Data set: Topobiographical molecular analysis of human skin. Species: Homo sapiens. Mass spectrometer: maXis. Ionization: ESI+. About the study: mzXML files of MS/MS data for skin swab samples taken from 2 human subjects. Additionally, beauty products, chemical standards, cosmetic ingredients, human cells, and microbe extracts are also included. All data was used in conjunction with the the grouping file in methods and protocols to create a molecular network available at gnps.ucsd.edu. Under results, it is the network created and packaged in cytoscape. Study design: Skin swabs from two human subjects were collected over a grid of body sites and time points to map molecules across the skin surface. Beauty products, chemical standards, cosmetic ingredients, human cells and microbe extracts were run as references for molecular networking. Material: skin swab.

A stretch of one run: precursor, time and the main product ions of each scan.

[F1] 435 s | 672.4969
[
655.497: 100
656.500: 74
133.084: 26
459.283: 17
285.277: 16
329.301: 15
177.109: 11
265.160: 10
105.032: 9
117.090: 9
657.504: 9
353.214: 8
149.056: 7
549.436: 7
241.250: 7
460.277: 6
310.191: 6
567.431: 5
]

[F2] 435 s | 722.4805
[
337.105: 100
233.169: 97
105.033: 79
718.553: 76
117.087: 67
719.560: 67
221.137: 58
155.097: 49
133.087: 45
199.123: 44
178.092: 36
701.520: 36
441.315: 35
124.080: 34
381.112: 34
265.166: 33
515.183: 33
719.304: 33
]

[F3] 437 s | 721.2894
[
133.082: 100
718.555: 51
381.107: 44
719.416: 40
105.034: 38
111.043: 38
251.045: 37
685.464: 34
717.551: 31
175.129: 29
178.118: 28
417.017: 27
144.079: 26
146.093: 26
322.860: 26
365.137: 25
356.169: 24
360.885: 24
]

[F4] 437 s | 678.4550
[
365.134: 100
337.102: 45
366.135: 20
338.104: 12
674.526: 5
133.084: 5
675.543: 4
163.080: 3
676.534: 3
188.105: 2
367.142: 2
329.774: 2
233.182: 2
108.084: 2
168.108: 2
248.186: 2
275.163: 2
164.087: 2
]

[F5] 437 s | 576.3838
[
341.266: 100
559.382: 53
541.372: 48
273.166: 33
274.172: 30
201.110: 30
111.043: 29
337.101: 26
342.268: 23
365.135: 21
401.211: 21
560.388: 20
402.220: 20
329.154: 17
415.230: 17
542.373: 16
215.128: 16
273.202: 15
]

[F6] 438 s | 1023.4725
[
177.088: 100
233.171: 91
561.194: 85
623.297: 83
1019.564: 83
1020.536: 81
770.351: 68
101.061: 57
215.159: 57
292.216: 57
721.309: 57
165.098: 55
538.325: 55
314.869: 53
353.218: 53
423.187: 53
766.548: 53
129.057: 51
]

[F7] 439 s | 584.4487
[
567.445: 100
568.448: 29
371.226: 19
581.365: 18
582.368: 14
285.278: 14
133.084: 12
329.301: 11
177.110: 10
221.139: 10
569.453: 9
309.191: 4
241.249: 3
479.391: 3
265.162: 3
330.307: 3
353.210: 3
523.419: 3
]

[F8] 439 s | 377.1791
[
177.089: 100
105.031: 45
251.044: 19
111.041: 10
183.102: 10
201.108: 9
375.206: 9
195.121: 5
178.097: 5
310.331: 5
195.098: 4
235.074: 4
101.063: 4
106.034: 4
95.084: 4
119.084: 4
185.980: 4
135.056: 3
]

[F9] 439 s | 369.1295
[
105.031: 100
177.089: 84
239.053: 30
361.095: 23
203.023: 23
275.077: 22
123.042: 20
221.031: 18
257.068: 16
258.071: 16
345.101: 13
178.091: 12
367.140: 11
179.000: 11
197.010: 11
271.019: 10
185.006: 10
251.058: 10
]

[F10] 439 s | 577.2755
[
341.266: 100
177.089: 75
273.171: 50
559.381: 49
541.369: 33
401.215: 30
111.042: 27
359.281: 25
560.390: 25
105.032: 22
542.368: 21
342.267: 15
183.103: 14
178.094: 14
201.110: 13
129.051: 12
327.253: 12
417.233: 12
]

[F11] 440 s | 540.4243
[
523.417: 100
524.421: 25
327.199: 20
133.084: 12
177.109: 12
285.276: 12
329.301: 9
221.136: 8
525.423: 6
328.200: 4
435.367: 4
283.171: 3
241.250: 3
117.090: 3
197.222: 3
330.304: 2
265.160: 2
309.189: 2
]

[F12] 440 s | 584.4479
[
581.363: 100
582.368: 68
567.445: 35
568.447: 8
329.301: 6
371.226: 5
133.083: 5
285.276: 5
177.110: 4
581.734: 4
375.338: 4
378.194: 4
286.283: 3
480.820: 3
134.089: 3
177.091: 3
233.173: 3
569.452: 3
]

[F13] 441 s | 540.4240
[
523.419: 100
524.423: 24
327.199: 16
177.110: 15
133.084: 14
285.276: 13
329.304: 8
221.136: 8
525.420: 7
197.222: 5
309.192: 4
328.205: 4
265.162: 4
330.306: 3
242.255: 3
161.116: 3
435.371: 2
479.393: 2
]

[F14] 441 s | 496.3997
[
479.392: 100
480.395: 26
283.172: 22
285.275: 12
177.110: 11
133.085: 8
481.398: 6
329.300: 5
221.137: 4
241.249: 3
284.176: 3
286.281: 3
391.340: 2
330.306: 2
239.147: 2
435.362: 2
265.165: 2
392.344: 2
]

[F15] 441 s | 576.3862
[
341.267: 100
273.168: 55
401.214: 49
541.371: 37
559.380: 26
342.271: 25
111.042: 21
201.108: 16
542.375: 14
560.383: 13
359.276: 10
402.213: 10
269.209: 10
274.170: 8
101.059: 7
183.100: 6
261.109: 6
129.054: 6
]

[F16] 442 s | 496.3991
[
479.392: 100
480.394: 36
283.172: 25
133.084: 22
177.112: 17
285.276: 16
329.305: 8
481.397: 5
391.340: 4
197.226: 4
221.137: 4
241.250: 4
284.178: 3
195.120: 3
286.280: 3
265.168: 3
482.398: 2
141.161: 2
]

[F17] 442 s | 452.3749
[
435.366: 100
239.147: 26
436.369: 25
133.084: 14
177.109: 8
285.277: 6
437.369: 5
221.137: 5
329.305: 5
347.315: 4
197.224: 3
391.341: 3
195.121: 3
240.152: 3
134.086: 3
413.184: 2
413.372: 2
241.250: 2
]

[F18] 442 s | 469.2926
[
313.269: 100
172.139: 51
257.244: 43
453.327: 30
289.947: 28
427.459: 28
467.257: 28
97.068: 27
157.106: 27
193.157: 27
337.091: 27
435.371: 27
158.994: 26
255.051: 26
293.291: 26
297.813: 26
420.512: 26
117.985: 24
]

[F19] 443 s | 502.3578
[
271.151: 100
311.253: 100
207.099: 81
301.157: 81
126.126: 76
177.112: 73
245.145: 73
309.285: 70
427.332: 70
179.098: 68
295.126: 62
441.253: 62
140.894: 59
197.081: 59
204.891: 59
227.129: 59
357.258: 59
483.370: 59
]

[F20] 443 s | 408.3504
[
391.340: 100
251.045: 52
195.121: 37
392.343: 26
133.084: 21
177.110: 9
285.277: 7
196.126: 6
252.049: 6
152.060: 6
134.086: 4
393.352: 4
151.093: 3
197.224: 3
215.023: 2
113.130: 2
303.284: 2
141.162: 2
]

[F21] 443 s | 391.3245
[
251.045: 100
195.121: 29
252.048: 15
133.085: 8
177.110: 7
153.066: 5
152.061: 5
151.097: 4
175.013: 4
375.203: 4
215.023: 3
376.213: 3
253.045: 3
285.277: 3
107.068: 3
113.132: 3
149.131: 3
151.060: 3
]

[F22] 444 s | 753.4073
[
365.134: 100
366.136: 20
251.045: 13
343.155: 7
163.073: 5
347.311: 4
391.207: 3
201.113: 3
111.044: 3
175.128: 3
105.032: 2
117.088: 2
364.340: 2
641.311: 2
319.209: 2
681.380: 2
129.053: 2
441.211: 2
]

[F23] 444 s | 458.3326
[
443.363: 100
175.022: 97
456.305: 97
145.119: 94
285.233: 82
414.180: 82
228.128: 79
142.081: 76
233.185: 76
442.381: 76
441.367: 73
149.016: 70
185.094: 70
257.225: 67
416.181: 67
443.184: 67
259.100: 64
440.848: 64
]

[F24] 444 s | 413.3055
[
273.026: 100
274.027: 21
291.038: 9
311.064: 6
124.127: 5
187.142: 5
302.221: 5
155.085: 4
300.812: 4
161.129: 4
141.116: 4
149.134: 4
177.090: 4
178.086: 4
251.123: 4
367.293: 4
396.366: 4
319.081: 4
]

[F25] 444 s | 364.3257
[
151.094: 100
347.313: 78
133.085: 36
197.221: 8
163.075: 7
243.105: 6
127.145: 6
221.049: 5
258.048: 5
285.275: 5
348.318: 5
165.072: 5
307.184: 5
106.035: 4
193.154: 4
291.197: 4
342.296: 4
353.200: 4
]

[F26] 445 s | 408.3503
[
251.044: 100
252.048: 17
391.340: 15
195.120: 10
392.343: 8
152.060: 5
153.068: 5
175.012: 5
233.032: 4
133.086: 3
215.023: 3
253.053: 3
285.276: 3
177.104: 2
105.031: 2
179.057: 2
197.225: 2
269.053: 2
]

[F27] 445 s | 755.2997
[
365.134: 100
366.137: 38
369.294: 14
367.137: 6
347.309: 5
233.172: 3
177.115: 2
102.067: 2
753.436: 2
163.072: 2
392.217: 2
105.031: 2
364.342: 1
117.086: 1
365.831: 1
573.673: 1
408.230: 1
175.131: 1
]

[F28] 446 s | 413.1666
[
273.027: 100
274.030: 17
395.370: 7
252.050: 4
275.030: 4
203.178: 4
290.984: 4
266.143: 3
272.082: 3
291.041: 3
174.136: 3
343.205: 3
411.308: 3
159.119: 3
183.995: 3
375.111: 3
163.050: 3
230.965: 3
]

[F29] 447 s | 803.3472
[
413.183: 100
414.188: 21
251.045: 16
252.049: 8
415.188: 5
431.195: 5
273.027: 4
392.203: 3
391.202: 3
253.050: 2
274.032: 1
393.204: 1
454.209: 1
108.084: 1
291.035: 1
]

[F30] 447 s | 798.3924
[
251.045: 100
391.202: 31
413.183: 15
252.048: 14
392.205: 7
233.034: 2
269.055: 2
393.211: 2
253.053: 1
215.025: 1
153.069: 1
431.201: 1
]

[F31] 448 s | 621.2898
[
233.077: 100
105.034: 99
177.089: 55
417.187: 51
111.041: 45
234.073: 25
305.089: 24
102.065: 22
400.183: 22
309.275: 18
115.077: 17
133.088: 17
378.185: 17
618.838: 17
279.820: 16
105.071: 15
123.040: 15
210.120: 15
]

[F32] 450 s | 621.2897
[
233.075: 100
417.187: 97
177.088: 95
105.033: 75
617.789: 75
618.295: 61
251.047: 51
377.190: 38
399.179: 38
619.296: 34
123.042: 30
309.273: 28
461.176: 27
275.072: 26
111.046: 25
418.198: 24
178.088: 23
151.043: 22
]

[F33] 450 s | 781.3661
[
251.045: 100
391.202: 21
252.048: 16
233.037: 5
215.023: 5
392.203: 5
269.054: 3
177.109: 2
253.053: 2
175.013: 2
133.082: 2
152.058: 1
270.055: 1
375.205: 1
153.068: 1
418.767: 1
]

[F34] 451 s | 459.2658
[
319.126: 100
145.121: 52
457.260: 22
320.126: 21
457.346: 20
175.013: 20
149.023: 15
146.121: 13
321.132: 12
423.322: 12
245.053: 10
203.133: 7
267.165: 7
457.300: 7
414.180: 7
316.190: 7
270.010: 7
303.047: 7
]

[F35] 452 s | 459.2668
[
319.129: 100
145.120: 46
175.013: 15
320.131: 12
146.123: 9
263.068: 9
457.253: 9
149.022: 8
457.303: 7
201.030: 7
415.191: 7
176.020: 7
133.097: 5
245.054: 5
201.109: 5
441.363: 5
439.317: 4
440.361: 4
]

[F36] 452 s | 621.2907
[
233.077: 100
177.089: 72
105.031: 71
417.188: 33
234.082: 31
111.045: 29
377.195: 29
399.177: 25
133.082: 20
618.305: 18
239.066: 18
402.039: 18
599.271: 18
400.188: 17
201.112: 16
289.270: 16
305.079: 16
425.722: 15
]

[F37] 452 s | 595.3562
[
377.195: 100
177.089: 56
509.315: 31
124.082: 27
263.151: 27
353.050: 27
111.044: 25
228.139: 25
342.269: 25
175.105: 24
278.209: 24
227.239: 23
413.181: 23
587.430: 23
593.367: 23
105.028: 22
195.129: 22
201.112: 22
]

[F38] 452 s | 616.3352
[
377.194: 100
177.088: 70
378.199: 41
105.031: 27
599.334: 18
600.322: 14
405.246: 13
255.158: 11
379.190: 11
459.168: 10
111.042: 9
477.298: 8
201.106: 7
613.393: 6
300.864: 6
522.405: 6
133.104: 6
146.093: 6
]

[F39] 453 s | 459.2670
[
319.128: 100
145.121: 82
457.254: 29
149.021: 28
320.131: 24
175.016: 23
263.064: 14
457.304: 12
146.123: 12
441.359: 10
439.361: 8
201.032: 7
176.018: 7
269.187: 7
456.337: 7
193.023: 6
457.339: 6
113.098: 5
]

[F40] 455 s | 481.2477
[
341.113: 100
479.344: 82
293.172: 61
375.773: 59
185.116: 57
197.008: 57
316.116: 57
146.129: 55
461.358: 55
175.124: 52
209.111: 52
465.363: 52
317.280: 50
417.326: 50
175.095: 48
249.126: 48
265.255: 48
289.101: 48
]

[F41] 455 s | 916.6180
[
309.276: 100
789.987: 31
677.976: 27
310.281: 13
341.935: 13
321.927: 12
565.956: 11
657.977: 10
433.942: 9
247.932: 8
319.930: 8
250.910: 7
545.956: 7
899.633: 7
451.950: 6
117.087: 6
350.962: 5
481.265: 5
]

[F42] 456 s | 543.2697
[
527.369: 100
145.120: 67
385.117: 56
135.080: 40
105.031: 33
291.066: 29
223.161: 23
271.156: 23
107.048: 22
109.066: 22
540.435: 21
313.267: 20
540.391: 20
447.278: 20
313.238: 19
498.488: 19
451.345: 18
141.113: 17
]

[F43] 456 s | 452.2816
[
177.089: 100
105.032: 15
313.236: 13
178.092: 8
413.180: 7
129.054: 4
123.044: 4
111.042: 3
435.266: 3
251.044: 3
106.034: 3
201.109: 3
101.058: 3
241.176: 2
314.238: 2
414.188: 2
323.150: 2
112.045: 2
]

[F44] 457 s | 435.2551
[
177.089: 100
105.033: 20
313.235: 17
129.052: 10
314.237: 9
178.091: 8
123.044: 5
251.046: 5
101.059: 4
149.022: 4
111.041: 4
201.108: 3
106.036: 3
309.280: 3
391.210: 2
415.269: 2
425.312: 2
193.151: 2
]

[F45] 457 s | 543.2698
[
385.116: 100
199.167: 73
135.079: 58
527.374: 56
541.393: 43
528.372: 36
145.126: 35
337.102: 34
507.487: 32
331.285: 29
272.183: 27
443.000: 26
112.084: 25
177.082: 25
251.196: 25
267.091: 25
526.284: 25
185.083: 23
]

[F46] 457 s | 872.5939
[
309.276: 100
310.280: 18
856.616: 10
221.133: 10
457.255: 9
855.598: 7
117.088: 7
311.275: 6
124.082: 5
482.260: 5
290.709: 5
389.729: 5
595.314: 5
123.079: 5
125.094: 5
191.002: 5
177.172: 5
195.132: 5
]

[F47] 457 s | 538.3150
[
199.166: 100
177.088: 78
377.193: 34
105.032: 31
200.170: 19
385.115: 17
399.274: 17
178.094: 13
133.104: 9
401.293: 8
133.082: 8
176.881: 8
403.128: 7
106.034: 7
145.115: 7
297.281: 7
309.281: 7
495.347: 7
]

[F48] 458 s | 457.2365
[
319.127: 100
145.119: 70
455.352: 67
414.199: 59
415.292: 55
413.181: 54
175.011: 51
263.061: 44
149.022: 41
125.132: 37
455.308: 35
151.073: 34
182.093: 34
275.127: 32
371.224: 32
423.350: 32
142.117: 30
148.990: 30
]

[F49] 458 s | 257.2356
[
117.090: 100
173.152: 80
149.131: 78
145.117: 68
111.080: 58
139.107: 46
159.135: 44
103.073: 42
93.069: 36
115.083: 35
137.129: 33
191.010: 33
215.200: 33
95.084: 32
126.092: 32
163.074: 32
168.149: 32
174.154: 32
]

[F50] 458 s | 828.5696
[
309.277: 100
310.280: 24
175.130: 14
812.580: 14
811.585: 14
825.961: 11
133.085: 10
370.240: 10
825.587: 10
117.089: 10
513.233: 10
121.100: 10
311.286: 9
428.201: 8
107.084: 7
427.199: 7
365.135: 7
405.206: 7
]

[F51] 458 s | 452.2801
[
177.089: 100
413.183: 47
251.041: 20
178.093: 14
313.233: 14
105.032: 13
163.109: 12
106.031: 11
314.236: 11
184.143: 9
252.054: 9
295.181: 9
381.342: 9
201.106: 8
205.192: 8
213.131: 8
273.026: 8
133.099: 8
]

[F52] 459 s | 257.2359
[
103.073: 100
131.103: 52
135.114: 38
219.208: 36
117.088: 35
173.150: 32
95.084: 31
187.166: 31
109.098: 31
149.131: 28
111.079: 27
159.136: 26
181.152: 22
107.084: 22
125.094: 21
201.185: 21
97.098: 20
237.219: 19
]

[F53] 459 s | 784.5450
[
309.277: 100
781.471: 61
782.472: 26
310.279: 20
767.550: 16
309.189: 9
133.080: 9
221.136: 8
177.108: 8
365.136: 8
768.548: 7
780.424: 5
655.327: 4
483.345: 4
381.105: 4
769.561: 4
767.607: 4
117.089: 4
]

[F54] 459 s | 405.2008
[
251.044: 100
252.048: 17
152.060: 11
175.012: 7
233.035: 5
215.027: 5
139.054: 3
163.071: 3
189.072: 3
127.142: 3
253.050: 3
365.132: 3
157.086: 3
269.056: 2
366.130: 2
403.144: 2
274.962: 2
176.020: 2
]

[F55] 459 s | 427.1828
[
273.027: 100
274.026: 23
199.168: 14
425.270: 14
411.359: 13
313.211: 13
175.148: 12
203.172: 12
207.136: 12
156.176: 10
173.133: 10
254.052: 10
259.160: 10
424.197: 10
425.160: 10
253.254: 10
385.236: 10
147.060: 9
]

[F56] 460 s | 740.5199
[
309.375: 100
337.210: 47
723.750: 30
310.379: 30
724.752: 14
133.128: 12
338.211: 8
186.181: 8
175.184: 8
146.141: 6
95.113: 6
311.381: 6
232.204: 6
117.127: 5
291.354: 5
381.021: 5
251.119: 5
138.131: 5
]

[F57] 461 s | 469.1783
[
177.201: 100
105.097: 60
379.344: 46
257.233: 29
275.253: 28
427.469: 28
362.324: 22
123.119: 20
439.439: 20
178.205: 19
457.458: 18
361.323: 15
467.653: 13
111.115: 13
203.144: 13
201.234: 12
440.438: 12
466.664: 12
]

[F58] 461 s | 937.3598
[
105.097: 100
133.167: 98
173.226: 71
485.982: 69
606.301: 53
177.200: 52
323.909: 52
836.640: 48
440.070: 47
809.799: 44
102.133: 42
277.327: 42
146.182: 40
345.988: 40
215.242: 39
424.466: 39
584.484: 39
124.154: 37
]

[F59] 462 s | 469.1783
[
427.469: 100
177.203: 60
123.120: 32
385.354: 32
449.668: 31
367.343: 29
428.475: 29
257.229: 23
105.097: 22
450.661: 21
362.313: 21
466.691: 21
379.338: 19
451.671: 18
277.261: 17
201.252: 16
119.158: 16
284.273: 16
]

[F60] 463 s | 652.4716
[
337.209: 100
309.372: 76
338.213: 25
635.671: 14
636.670: 11
310.381: 9
467.482: 8
637.677: 7
133.131: 7
638.663: 7
311.382: 6
649.662: 6
161.127: 5
271.260: 5
366.263: 5
177.168: 5
265.241: 5
289.314: 5
]

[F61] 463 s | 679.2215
[
365.250: 100
337.209: 74
366.254: 23
338.215: 20
677.646: 8
143.126: 5
339.218: 5
261.193: 4
629.577: 4
342.305: 3
366.328: 3
157.171: 3
210.175: 3
270.923: 3
495.454: 3
314.200: 3
177.166: 3
309.365: 3
]

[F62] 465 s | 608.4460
[
309.278: 100
310.279: 33
591.447: 31
592.447: 19
107.968: 10
595.296: 9
377.189: 9
351.185: 8
606.420: 8
254.198: 8
325.083: 8
401.154: 8
442.209: 8
95.090: 7
177.084: 7
204.072: 7
221.128: 7
292.168: 7
]

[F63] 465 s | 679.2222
[
365.133: 100
337.100: 56
366.137: 23
338.105: 16
177.084: 5
369.254: 4
659.450: 4
586.337: 3
284.291: 3
366.364: 3
677.429: 3
133.086: 3
414.261: 3
501.315: 3
134.083: 3
210.111: 3
125.054: 3
201.126: 3
]

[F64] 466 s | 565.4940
[
265.252: 100
283.262: 54
309.276: 36
247.241: 26
547.417: 18
529.497: 17
266.251: 14
284.264: 13
185.152: 12
310.279: 11
547.499: 10
523.410: 10
97.098: 9
171.135: 8
227.195: 8
95.084: 7
143.107: 7
249.133: 7
]

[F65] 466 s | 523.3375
[
521.211: 100
521.340: 42
310.281: 39
309.274: 34
483.337: 28
313.264: 21
253.200: 17
387.225: 16
178.120: 15
211.091: 15
171.109: 14
131.088: 13
393.253: 13
97.099: 13
169.086: 13
177.112: 13
482.531: 12
103.075: 12
]

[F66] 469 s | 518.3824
[
313.271: 100
245.137: 86
227.126: 74
483.364: 53
177.088: 35
481.350: 22
228.128: 16
314.275: 15
482.352: 14
243.122: 14
485.378: 12
246.139: 12
515.377: 11
484.363: 10
515.346: 8
125.094: 8
377.193: 7
378.190: 6
]

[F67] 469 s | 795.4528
[
337.103: 100
117.090: 95
509.307: 95
793.568: 83
669.354: 82
670.375: 73
455.224: 72
177.089: 70
670.341: 68
111.040: 60
793.525: 60
177.109: 58
469.234: 55
137.106: 53
709.429: 53
489.117: 50
577.291: 50
195.148: 48
]

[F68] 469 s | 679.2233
[
365.134: 100
337.102: 65
366.137: 38
338.105: 14
367.141: 13
664.448: 5
339.102: 4
95.084: 4
195.148: 3
677.333: 3
675.495: 3
416.295: 3
193.120: 3
195.112: 3
232.124: 3
254.150: 3
413.254: 3
677.432: 3
]

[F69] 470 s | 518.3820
[
483.368: 100
227.125: 90
313.271: 36
245.137: 31
484.368: 30
228.129: 14
177.090: 13
481.349: 11
243.119: 9
314.271: 8
482.350: 7
125.096: 7
246.138: 7
107.083: 5
97.100: 5
239.237: 3
235.078: 3
486.369: 3
]

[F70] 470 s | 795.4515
[
177.110: 100
455.224: 79
133.085: 50
337.109: 48
221.139: 46
111.043: 40
793.534: 38
669.344: 36
509.311: 36
377.186: 34
175.131: 32
157.116: 31
709.403: 31
723.424: 30
383.175: 29
793.569: 29
791.535: 28
124.079: 27
]

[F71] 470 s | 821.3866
[
599.283: 100
617.285: 71
177.088: 50
619.301: 33
495.253: 28
618.294: 25
818.555: 24
105.032: 23
601.280: 21
801.455: 19
221.139: 19
111.042: 18
528.227: 18
305.067: 17
599.140: 17
121.097: 16
578.299: 16
377.189: 16
]

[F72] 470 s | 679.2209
[
365.133: 100
337.102: 56
366.134: 21
338.108: 12
367.143: 4
265.163: 4
133.081: 4
677.465: 3
676.495: 3
677.538: 3
677.328: 3
105.069: 3
224.047: 2
315.123: 2
108.082: 2
326.220: 2
166.126: 2
399.281: 2
]

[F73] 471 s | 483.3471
[
189.111: 100
227.125: 93
435.368: 48
171.097: 39
239.237: 38
125.094: 35
481.348: 34
141.110: 28
481.388: 24
445.359: 24
97.100: 23
480.373: 23
240.241: 22
172.104: 17
273.030: 15
151.095: 15
270.811: 15
225.159: 14
]

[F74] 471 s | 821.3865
[
617.292: 100
599.280: 95
600.286: 71
618.292: 53
105.032: 50
177.089: 48
365.135: 29
619.300: 28
255.157: 22
111.042: 22
223.086: 22
477.244: 21
578.298: 20
345.131: 18
579.310: 18
155.102: 17
819.591: 17
606.348: 16
]
